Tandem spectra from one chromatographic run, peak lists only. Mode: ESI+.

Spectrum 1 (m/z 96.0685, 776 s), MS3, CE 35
68.0496 999
54.0342 829
96.0701 648

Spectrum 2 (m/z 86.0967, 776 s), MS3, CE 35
86.0967 999
72.5604 419
51.1326 389
70.0400 357
52.7133 355
66.4314 349
56.5449 340
55.3837 340
57.6365 321
52.5800 320
59.4492 317
53.5234 309
56.0157 300
68.3028 295
79.1286 293
50.3888 278
64.8726 254

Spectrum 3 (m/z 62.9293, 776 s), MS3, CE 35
62.9296 999
53.2570 720

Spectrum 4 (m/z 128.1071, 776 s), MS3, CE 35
66.4881 999
70.5544 980
50.3905 937

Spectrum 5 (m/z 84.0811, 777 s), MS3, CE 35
53.7561 999
65.6033 996
58.6047 945

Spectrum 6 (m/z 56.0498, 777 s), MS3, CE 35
52.0435 999
54.0577 966
54.0201 892

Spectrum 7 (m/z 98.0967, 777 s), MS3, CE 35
98.0972 999
70.0649 520
61.6521 255
61.0024 236
64.9245 214

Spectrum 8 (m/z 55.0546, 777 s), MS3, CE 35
50.6156 999
51.5174 824

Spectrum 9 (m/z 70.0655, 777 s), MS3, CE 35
63.0475 999
51.0742 917
61.1937 903
61.8879 868
62.5438 852
53.2090 822
55.2805 802
50.5026 795
56.4522 783
54.5335 724

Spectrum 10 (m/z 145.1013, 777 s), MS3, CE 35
105.0698 999
145.1001 841
130.0777 566
117.0702 482
134.7735 441
74.4734 438
128.1753 417
112.9930 396

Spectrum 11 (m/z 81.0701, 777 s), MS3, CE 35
55.8066 999
77.7134 927

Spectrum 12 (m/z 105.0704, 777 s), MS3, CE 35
59.4018 999
78.6893 988
50.3005 987
56.4409 979
66.6478 971
103.4281 958
76.6225 945
63.9444 937
68.8984 937
52.0283 933
59.0602 932
99.9793 927
76.7260 900
103.0341 899
82.0995 895
77.6079 888
58.4821 862
93.9878 855
58.2027 848
86.2945 848
51.5052 836
61.4633 821
75.4419 814
69.9376 802

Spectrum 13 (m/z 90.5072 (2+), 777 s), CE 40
57.9350 999
115.9641 706
72.0810 583
116.9724 527
178.2759 251
133.9747 160
156.9911 153
97.0096 143
151.2974 115
179.9993 111
74.6121 109
83.3260 109
100.5897 108
53.4131 107
52.1145 103
54.9323 97
55.0049 96
51.1450 91

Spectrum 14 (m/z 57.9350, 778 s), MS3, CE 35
54.7464 999
50.5589 969
51.8105 920
51.3764 887
51.3017 885
52.2508 831
51.4627 767
51.1681 758
56.2563 756
51.8030 751

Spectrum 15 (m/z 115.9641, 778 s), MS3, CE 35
74.9380 999
85.5240 989
63.6045 872

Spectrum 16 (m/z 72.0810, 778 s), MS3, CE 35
69.5611 999
67.8499 926
62.8328 882
54.3065 878
52.3608 861
57.7192 752
67.3119 749
58.2402 735
63.9624 715
51.2017 703
51.3567 682
68.3924 671
65.4599 662
51.1298 647

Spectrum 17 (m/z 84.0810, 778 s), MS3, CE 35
84.0810 999
56.0497 539
55.0546 77
82.0656 61

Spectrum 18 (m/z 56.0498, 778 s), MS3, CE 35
54.1923 999
50.3695 947
54.4876 888

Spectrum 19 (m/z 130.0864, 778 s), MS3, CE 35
88.3120 999
128.1438 771
100.9293 741

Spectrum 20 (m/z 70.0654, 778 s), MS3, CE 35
70.0654 999
56.9991 64

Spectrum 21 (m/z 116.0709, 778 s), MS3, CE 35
60.7771 999
97.7915 930

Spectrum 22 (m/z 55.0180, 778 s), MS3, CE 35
51.2172 999
52.1173 931
50.1594 878
50.3572 878
50.7153 801

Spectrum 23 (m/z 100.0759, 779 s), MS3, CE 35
100.0760 999
56.0499 500

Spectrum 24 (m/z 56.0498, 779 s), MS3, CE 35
56.0499 999

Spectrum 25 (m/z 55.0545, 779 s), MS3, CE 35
51.4459 999
55.0543 953
51.0919 919
50.4243 865

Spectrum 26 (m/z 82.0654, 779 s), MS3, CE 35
55.0547 999
75.2713 547

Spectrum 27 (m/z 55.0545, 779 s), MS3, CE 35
50.0467 999
50.0724 939

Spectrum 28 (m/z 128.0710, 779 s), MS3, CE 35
95.3846 999
123.9691 904
97.9759 883
99.6329 877
76.8205 840
106.9039 815
117.5241 782
65.4178 772
85.1476 761
63.0366 745
71.9958 743
77.4564 735
50.7239 733
81.1511 729
63.9985 728
72.3317 723
65.7331 719
51.2253 711
54.2334 700
106.2097 684
83.8829 683
75.9024 682
80.6742 681
101.0249 666
66.1650 644
61.0650 617

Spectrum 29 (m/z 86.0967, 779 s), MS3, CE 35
65.2862 999

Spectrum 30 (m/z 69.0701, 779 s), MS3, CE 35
58.3572 999

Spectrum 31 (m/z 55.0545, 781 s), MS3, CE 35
53.2728 999

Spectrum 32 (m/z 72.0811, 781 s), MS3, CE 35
72.0810 999
57.0578 431
55.0549 231
56.0502 130

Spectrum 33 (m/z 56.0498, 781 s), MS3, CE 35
56.0498 999
52.0686 316
50.6246 301

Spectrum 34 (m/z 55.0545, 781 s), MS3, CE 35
50.3740 999

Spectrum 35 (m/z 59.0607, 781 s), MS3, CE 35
52.1016 999
56.0274 736
56.3130 733
51.3599 693
51.1687 679
52.5511 679
53.9572 679
51.6341 644
54.6775 590

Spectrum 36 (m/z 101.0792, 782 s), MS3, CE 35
55.0195 999
51.4975 905
59.6019 870

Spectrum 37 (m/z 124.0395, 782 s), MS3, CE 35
124.0391 999
80.0496 433
78.0343 203
96.0449 142

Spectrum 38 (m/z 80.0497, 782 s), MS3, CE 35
80.0497 999
53.0389 148

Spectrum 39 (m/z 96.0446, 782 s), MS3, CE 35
96.0446 999
78.0343 183
68.0492 77
64.7406 61

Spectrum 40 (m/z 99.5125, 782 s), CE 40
57.0450 999
67.0937 835

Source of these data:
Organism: Homo sapiens
Mass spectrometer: Thermo Fusion Tribrid Orbitrap
Study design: Untargeted metabolomics of human feces was used to find candidate activators of the aryl hydrocarbon receptor produced by gut microbiota. Feces came from people at risk for cardiovascular disease in a crossover feeding trial with defined diets.
Extract: 80% methanol with 0.1% formic acid
Material: feces
Run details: treatment: defined diet; chromatography: Reversed phase; BEH C18 column (2.1 × 100 mm, 1.7 µm particle size; )
Data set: Global profiling for human feces
